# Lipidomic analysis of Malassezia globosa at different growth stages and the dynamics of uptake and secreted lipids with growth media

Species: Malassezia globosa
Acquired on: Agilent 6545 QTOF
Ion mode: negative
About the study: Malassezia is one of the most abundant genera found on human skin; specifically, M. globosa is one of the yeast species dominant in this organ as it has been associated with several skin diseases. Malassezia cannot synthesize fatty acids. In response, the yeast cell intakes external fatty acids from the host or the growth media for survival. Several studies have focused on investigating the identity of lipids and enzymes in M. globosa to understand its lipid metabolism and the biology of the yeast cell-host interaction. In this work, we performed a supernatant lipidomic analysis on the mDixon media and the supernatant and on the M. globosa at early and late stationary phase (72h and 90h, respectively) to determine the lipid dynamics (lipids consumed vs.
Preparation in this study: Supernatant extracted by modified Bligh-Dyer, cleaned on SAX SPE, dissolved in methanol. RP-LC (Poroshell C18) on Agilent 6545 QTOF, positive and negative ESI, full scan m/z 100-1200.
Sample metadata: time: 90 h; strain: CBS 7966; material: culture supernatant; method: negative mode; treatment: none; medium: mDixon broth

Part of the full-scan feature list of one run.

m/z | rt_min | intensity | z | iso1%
702.534 | 8.29 | 2.1e4 | 1 | 51
131.014 | 8.31 | 7.3e3 | - | -
728.549 | 8.46 | 1.3e4 | 1 | 50
158.012 | 8.46 | 9.2e3 | - | -
486.313 | 8.46 | 3.3e3 | - | -
157.015 | 8.60 | 3.4e3 | - | -
204.018 | 8.61 | 4.7e3 | - | -
443.282 | 8.67 | 3.5e3 | - | -
313.079 | 8.67 | 4.2e3 | 1 | 26
283.265 | 8.68 | 8.1e4 | 1 | 21
165.041 | 8.68 | 8.3e3 | - | -
459.328 | 8.68 | 3.2e3 | 1 | 37
479.359 | 8.69 | 4.7e3 | 1 | 38
745.612 | 8.69 | 3.2e3 | 1 | 53
239.060 | 8.69 | 3.9e3 | - | -
325.186 | 8.69 | 3.2e3 | - | -
661.441 | 8.70 | 5.9e3 | 1 | 52
202.019 | 8.79 | 4.0e3 | - | -
204.018 | 8.80 | 4.3e3 | - | -
515.322 | 8.82 | 3.4e3 | - | -
165.041 | 8.85 | 4.7e3 | - | -
134.865 | 8.85 | 3.8e3 | - | -
130.000 | 8.86 | 4.2e3 | - | -
645.512 | 8.86 | 3.5e3 | 1 | 55
309.281 | 8.86 | 1.3e4 | 1 | 23
339.201 | 8.86 | 9.6e3 | 1 | 25
293.180 | 8.86 | 5.9e3 | - | -
421.228 | 8.86 | 3.3e3 | 1 | 37
684.522 | 8.86 | 3.3e3 | 1 | 45
139.007 | 8.87 | 4.9e3 | - | -
337.207 | 8.87 | 3.6e3 | 1 | 14
593.481 | 8.87 | 3.5e3 | 1 | 51
479.359 | 8.87 | 1.6e4 | 1 | 31
325.186 | 8.87 | 1.4e4 | 1 | 21
311.170 | 8.87 | 1.2e4 | 1 | 20
158.012 | 8.87 | 1.1e4 | - | -
283.265 | 8.87 | 9.9e3 | 1 | 19
205.014 | 8.87 | 5.7e3 | - | -
265.149 | 8.87 | 4.5e3 | - | -
465.343 | 8.87 | 3.6e3 | 1 | 43
132.868 | 8.90 | 3.3e3 | - | -
710.539 | 9.11 | 6.7e3 | 1 | 55
730.565 | 9.47 | 6.2e3 | 1 | 55
686.538 | 9.59 | 5.0e3 | 1 | 51
686.539 | 9.92 | 1.9e4 | 1 | 48
1033.988 | 9.97 | 8.2e4 | 1 | 23
713.557 | 10.06 | 6.2e3 | - | -
712.554 | 10.08 | 1.2e4 | - | -
645.512 | 10.14 | 1.4e4 | 1 | 50
671.527 | 10.35 | 5.8e3 | 1 | 55
1033.988 | 10.50 | 8.8e4 | - | -
714.570 | 11.34 | 4.3e3 | 1 | 48
545.350 | 11.70 | 3.9e3 | - | -
653.517 | 11.72 | 3.8e3 | 1 | 43
202.019 | 11.77 | 4.9e3 | - | -
729.617 | 11.86 | 9.0e3 | 1 | 52
932.210 | 11.88 | 3.5e3 | 1 | 75
931.209 | 11.91 | 3.5e3 | - | -
1033.988 | 12.02 | 8.0e4 | - | -
579.501 | 12.33 | 3.5e3 | - | -
675.522 | 12.60 | 4.8e3 | 1 | 55
629.518 | 12.75 | 4.2e4 | 1 | 41
655.533 | 12.92 | 1.4e4 | 1 | 52
1175.780 | 13.06 | 9.8e3 | 1 | 83
1005.227 | 13.25 | 3.6e3 | 1 | 90
743.140 | 13.73 | 3.6e3 | 1 | 67
1027.869 | 13.87 | 7.3e3 | 1 | 68
773.591 | 14.09 | 5.6e3 | 1 | 61
203.016 | 14.11 | 4.9e3 | - | -
1033.988 | 14.48 | 7.6e4 | - | -
175.003 | 14.64 | 4.9e3 | - | -
131.014 | 15.11 | 9.0e3 | - | -
174.007 | 15.13 | 4.0e3 | - | -
130.017 | 15.14 | 6.9e3 | - | -
159.009 | 15.17 | 1.5e4 | - | -
130.996 | 15.23 | 9.6e3 | - | -
157.015 | 15.33 | 3.5e3 | - | -
1035.992 | 15.54 | 4.2e3 | - | -
1153.266 | 15.75 | 3.5e3 | 1 | 86
1033.988 | 16.24 | 8.1e4 | - | -
130.000 | 16.41 | 5.2e3 | - | -
529.465 | 16.51 | 5.1e3 | - | -
1218.137 | 16.52 | 4.3e3 | 1 | 104
1217.136 | 16.55 | 3.8e3 | - | -
1220.135 | 16.55 | 3.5e3 | 1 | 65
727.502 | 16.66 | 7.6e3 | 1 | 45
726.505 | 16.66 | 3.2e3 | - | -
657.515 | 16.66 | 4.6e3 | 1 | 51
1087.130 | 17.09 | 3.3e3 | 1 | 72
514.326 | 17.42 | 5.1e3 | - | -
516.324 | 17.47 | 3.4e3 | - | -
1085.131 | 17.50 | 4.1e3 | 1 | 89
1087.130 | 17.52 | 3.8e3 | 1 | 67
515.323 | 17.59 | 7.2e3 | - | -
1302.305 | 17.88 | 3.4e3 | 1 | 78
1033.988 | 18.06 | 7.8e4 | 1 | 22
685.547 | 18.11 | 9.0e3 | - | -
485.317 | 18.13 | 3.2e3 | - | -
755.534 | 18.14 | 1.3e4 | 1 | 44
754.537 | 18.14 | 6.4e3 | - | -
686.550 | 18.14 | 4.2e3 | 1 | 35
489.314 | 18.14 | 4.0e3 | - | -
239.060 | 18.46 | 3.5e3 | - | -
165.041 | 18.48 | 3.8e3 | - | -
461.311 | 18.51 | 3.3e3 | - | -
1375.323 | 18.79 | 3.2e3 | 1 | 126
311.170 | 18.83 | 3.6e3 | - | -
1011.874 | 18.91 | 3.9e3 | - | -
1219.137 | 19.05 | 6.6e3 | 1 | 60
1217.137 | 19.05 | 4.1e3 | - | -
1218.137 | 19.06 | 5.0e3 | - | -
130.017 | 19.11 | 4.4e3 | - | -
239.060 | 19.24 | 4.6e3 | - | -
1157.169 | 19.42 | 7.2e3 | 1 | 110
713.578 | 19.50 | 6.5e3 | 1 | 45
783.565 | 19.50 | 7.8e3 | 1 | 53
782.567 | 19.50 | 3.9e3 | - | -
239.060 | 19.93 | 4.0e3 | 1 | 20
461.311 | 20.02 | 3.5e3 | - | -
165.041 | 20.58 | 3.8e3 | - | -
239.060 | 20.58 | 3.6e3 | 1 | 23
515.323 | 20.96 | 4.2e3 | - | -
339.201 | 20.96 | 3.8e3 | - | -
239.060 | 21.15 | 3.6e3 | - | -
165.041 | 21.15 | 3.3e3 | - | -
223.029 | 21.16 | 3.4e3 | - | -
459.315 | 21.35 | 3.4e3 | - | -
417.323 | 21.36 | 4.4e3 | - | -
457.300 | 21.36 | 7.6e3 | - | -
657.395 | 21.36 | 7.3e3 | 1 | 49
429.269 | 21.36 | 4.6e3 | 1 | 30
473.313 | 21.37 | 4.2e3 | 1 | 37
204.997 | 21.37 | 4.0e3 | - | -
445.318 | 21.37 | 3.3e3 | - | -
761.600 | 21.38 | 3.2e3 | 1 | 60
239.060 | 21.69 | 3.4e3 | - | -
1529.355 | 21.82 | 3.8e3 | 1 | 85
515.323 | 21.88 | 3.8e3 | - | -
489.314 | 21.97 | 3.7e3 | - | -
219.049 | 22.05 | 4.7e3 | - | -
204.997 | 22.06 | 5.3e3 | - | -
657.395 | 22.06 | 2.1e4 | 1 | 47
457.300 | 22.06 | 1.9e4 | 1 | 31
761.600 | 22.06 | 5.9e3 | 1 | 60
429.268 | 22.07 | 1.0e4 | 1 | 26
459.315 | 22.07 | 4.8e3 | - | -
239.060 | 22.07 | 3.2e3 | - | -
565.380 | 22.07 | 4.3e3 | 1 | 50
456.303 | 22.07 | 4.1e3 | - | -
223.029 | 22.07 | 4.0e3 | - | -
204.000 | 22.08 | 3.4e3 | - | -
473.313 | 22.08 | 5.7e3 | - | -
417.323 | 22.10 | 4.9e3 | - | -
445.318 | 22.11 | 3.9e3 | - | -
325.186 | 22.49 | 5.0e3 | - | -
488.313 | 22.59 | 1.3e4 | - | -
417.323 | 22.67 | 5.4e3 | - | -
313.079 | 22.68 | 4.1e3 | 1 | 27
239.060 | 22.68 | 5.3e3 | - | -
456.303 | 22.68 | 4.2e3 | - | -
297.048 | 22.68 | 3.2e3 | - | -
219.049 | 22.69 | 6.2e3 | - | -
429.269 | 22.69 | 1.0e4 | - | -
291.052 | 22.69 | 5.1e3 | - | -
165.041 | 22.69 | 4.9e3 | 1 | 21
218.053 | 22.69 | 3.8e3 | - | -
428.272 | 22.70 | 3.3e3 | - | -
657.395 | 22.71 | 2.0e4 | 1 | 47
457.300 | 22.71 | 1.7e4 | 1 | 27
761.600 | 22.71 | 9.0e3 | 1 | 56
565.381 | 22.71 | 5.8e3 | - | -
1821.438 | 22.71 | 4.2e3 | 1 | 89
290.055 | 22.71 | 3.8e3 | - | -
223.029 | 22.71 | 5.4e3 | - | -
204.000 | 22.71 | 3.2e3 | - | -
204.997 | 22.72 | 5.9e3 | - | -
459.315 | 22.74 | 5.4e3 | - | -
445.318 | 22.76 | 4.4e3 | - | -
515.323 | 23.05 | 3.8e3 | - | -
485.317 | 23.13 | 3.9e3 | - | -
486.313 | 23.18 | 2.0e4 | - | -
657.395 | 23.26 | 1.9e4 | 1 | 46
239.060 | 23.26 | 4.5e3 | - | -
145.049 | 23.27 | 4.0e3 | - | -
218.053 | 23.27 | 4.0e3 | - | -
457.300 | 23.28 | 1.6e4 | - | -
429.269 | 23.28 | 1.0e4 | 1 | 22
291.051 | 23.28 | 6.1e3 | 1 | 14
219.049 | 23.28 | 8.9e3 | 1 | 8
762.603 | 23.28 | 6.1e3 | 1 | 48
165.041 | 23.29 | 3.8e3 | - | -
417.324 | 23.29 | 5.1e3 | - | -
458.307 | 23.29 | 5.0e3 | - | -
290.055 | 23.29 | 4.8e3 | - | -
445.318 | 23.29 | 4.0e3 | - | -
456.303 | 23.29 | 4.0e3 | - | -
761.600 | 23.30 | 9.9e3 | - | -
204.997 | 23.30 | 6.7e3 | - | -
223.029 | 23.30 | 4.3e3 | - | -
659.401 | 23.30 | 3.2e3 | - | -
